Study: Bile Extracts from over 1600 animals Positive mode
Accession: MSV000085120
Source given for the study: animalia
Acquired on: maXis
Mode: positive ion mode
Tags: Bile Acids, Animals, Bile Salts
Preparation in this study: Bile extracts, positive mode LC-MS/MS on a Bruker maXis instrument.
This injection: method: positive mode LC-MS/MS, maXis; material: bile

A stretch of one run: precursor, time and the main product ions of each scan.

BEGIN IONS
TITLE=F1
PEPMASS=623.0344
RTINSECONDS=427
247.938 38
254.928 41
268.980 36
269.939 44
274.929 47
287.948 43
289.947 55
290.928 66
291.943 73
292.936 41
309.954 40
311.949 37
329.965 45
331.948 92
332.945 57
333.939 47
349.974 47
351.957 115
352.940 57
353.957 51
373.952 58
391.966 36
393.969 265
395.970 90
413.982 121
415.967 170
416.953 60
455.983 198
457.984 65
475.993 217
477.990 460
478.992 53
540.005 999
541.015 122
558.012 248
623.032 896
END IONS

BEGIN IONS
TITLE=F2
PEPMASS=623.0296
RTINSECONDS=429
125.990 37
204.978 61
247.928 65
287.953 49
288.935 54
289.943 103
290.928 63
291.940 41
292.926 39
311.948 54
329.953 41
331.943 87
333.936 64
349.955 32
351.962 95
353.951 66
371.970 67
393.970 311
411.974 33
413.977 128
414.967 39
415.966 156
416.955 50
455.986 218
457.971 54
475.997 170
477.007 39
477.989 321
478.977 79
494.000 42
540.004 999
541.003 51
558.016 302
559.016 69
602.024 39
623.031 781
END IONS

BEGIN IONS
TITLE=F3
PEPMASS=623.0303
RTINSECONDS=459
125.989 48
204.974 55
267.937 39
269.938 62
270.984 39
285.944 40
289.942 117
290.931 44
292.928 42
309.960 43
311.944 43
331.951 183
333.948 79
351.960 131
353.955 42
373.960 73
391.966 60
393.970 277
413.976 154
414.972 41
415.971 109
416.957 44
455.986 233
457.981 104
475.940 39
475.994 279
477.864 42
477.987 493
478.983 54
540.005 984
540.978 97
541.017 138
558.016 375
559.009 62
602.037 49
623.029 999
END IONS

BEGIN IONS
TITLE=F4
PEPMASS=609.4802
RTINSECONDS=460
184.072 73
186.078 57
200.933 160
200.957 178
207.096 51
235.114 52
310.298 54
325.201 112
327.177 96
327.225 999
328.226 260
329.254 51
441.169 61
469.199 52
END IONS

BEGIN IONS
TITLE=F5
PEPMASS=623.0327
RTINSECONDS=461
125.991 78
204.972 51
287.947 101
289.929 120
290.006 49
290.925 106
291.941 70
309.966 55
311.952 61
329.931 67
329.963 67
331.949 179
332.936 54
333.949 62
351.958 90
352.949 75
353.956 76
354.939 64
371.968 66
373.964 67
393.969 226
411.982 56
413.936 95
413.983 245
415.974 169
455.983 277
457.984 97
475.993 293
476.997 64
477.991 332
478.997 93
539.868 70
540.004 999
540.998 156
558.016 525
623.032 935
END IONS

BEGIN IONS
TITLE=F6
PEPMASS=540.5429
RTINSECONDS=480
155.027 58
176.066 66
184.074 82
185.866 58
200.951 80
256.264 527
257.241 83
257.278 93
274.278 127
275.150 52
283.240 131
283.267 102
284.296 296
285.295 136
311.203 55
311.291 340
312.286 91
456.307 53
537.393 133
538.348 62
540.537 999
END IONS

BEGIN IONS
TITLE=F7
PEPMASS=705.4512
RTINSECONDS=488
125.006 33
125.100 32
158.954 31
184.070 999
184.111 27
185.076 93
186.080 38
209.050 27
209.085 41
209.117 302
226.948 164
245.230 27
263.126 32
264.274 38
265.137 45
266.150 31
436.830 27
441.824 28
END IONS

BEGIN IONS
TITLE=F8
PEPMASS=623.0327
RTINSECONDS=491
125.984 42
188.009 43
216.922 120
226.944 79
245.932 67
252.944 42
269.932 81
274.931 56
287.952 81
289.950 73
290.935 52
329.959 48
331.948 80
351.952 96
352.950 54
353.953 67
391.976 53
393.967 162
394.971 62
395.962 74
413.974 125
415.961 112
416.945 45
455.988 208
457.980 41
475.993 134
477.927 74
477.992 278
479.982 60
539.923 98
540.008 999
541.007 125
557.955 94
558.019 303
559.019 47
623.030 792
END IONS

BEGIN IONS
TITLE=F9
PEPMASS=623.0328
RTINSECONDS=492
125.993 93
158.958 51
168.003 66
216.919 74
247.929 128
248.995 71
274.930 61
287.946 60
288.925 58
289.947 108
290.920 57
291.936 115
292.920 51
311.936 49
329.961 85
331.917 72
331.949 128
333.942 52
351.955 166
353.957 66
354.934 52
393.968 231
413.965 145
415.971 153
416.964 83
455.985 217
457.987 68
475.986 177
477.989 441
478.971 74
494.003 54
539.920 121
540.004 999
541.001 101
558.010 439
623.028 809
END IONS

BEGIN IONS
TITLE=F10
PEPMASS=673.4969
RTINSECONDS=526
134.969 59
184.878 64
200.953 753
216.923 127
226.950 75
246.898 57
279.109 68
319.220 60
335.182 131
335.216 120
336.890 55
336.929 154
391.226 71
391.254 62
413.246 59
443.272 83
571.351 135
673.497 999
END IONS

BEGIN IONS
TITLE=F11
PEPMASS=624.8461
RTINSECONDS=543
135.003 30
158.930 21
158.963 68
184.895 26
200.952 48
216.922 120
218.920 25
226.949 118
269.944 36
289.939 24
309.952 57
393.942 24
393.979 51
413.976 36
455.992 35
456.980 32
457.994 24
475.993 66
477.981 74
539.928 36
540.004 208
541.013 41
558.020 48
622.029 999
622.578 23
622.904 22
623.027 217
END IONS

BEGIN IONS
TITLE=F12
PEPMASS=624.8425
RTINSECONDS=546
135.001 27
158.962 105
216.918 79
218.917 32
226.947 158
287.948 27
311.941 26
331.957 41
393.968 48
413.982 22
415.974 27
416.960 34
455.971 25
476.001 24
477.977 73
479.007 21
539.998 129
540.996 45
558.010 52
622.028 999
623.031 184
END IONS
